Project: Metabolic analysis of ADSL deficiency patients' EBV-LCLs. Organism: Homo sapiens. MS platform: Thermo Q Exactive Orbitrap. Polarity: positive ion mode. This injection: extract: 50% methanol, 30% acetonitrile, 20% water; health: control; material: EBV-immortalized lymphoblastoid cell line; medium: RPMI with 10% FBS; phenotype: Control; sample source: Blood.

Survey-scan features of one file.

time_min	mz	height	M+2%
10.50	74.060	1.2e5	-
10.50	218.102	1.2e5	-
10.50	162.112	1.1e5	-
10.50	174.112	1.1e5	-
10.50	207.019	1.0e5	-
10.50	117.091	9.7e4	-
10.50	163.054	9.6e4	-
10.50	184.097	9.0e4	-
10.53	119.090	7.7e5	-
10.53	426.048	6.7e5	-
10.53	104.074	3.3e5	-
10.53	135.102	1.9e5	-
10.53	111.067	1.9e5	-
10.53	541.145	1.9e5	-
10.53	392.034	1.9e5	-
10.53	125.107	1.8e5	-
10.53	297.148	1.6e5	-
10.53	222.170	1.5e5	-
10.53	167.082	1.4e5	-
10.53	320.243	1.4e5	-
10.53	170.129	1.4e5	-
10.53	193.134	1.3e5	-
10.53	175.108	1.2e5	-
10.53	168.123	1.2e5	-
10.53	152.071	1.2e5	-
10.53	185.129	1.1e5	-
10.53	104.076	1.1e5	-
10.53	182.118	1.1e5	-
10.53	144.102	1.1e5	-
10.53	383.217	1.1e5	-
10.53	123.092	1.0e5	-
10.53	95.024	1.0e5	-
10.53	199.108	1.0e5	-
10.53	273.167	1.0e5	-
10.53	290.161	9.9e4	-
10.53	229.118	9.2e4	-
10.53	217.118	8.9e4	-
10.53	177.055	8.7e4	-
10.53	159.077	8.5e4	-
10.53	335.158	8.3e4	-
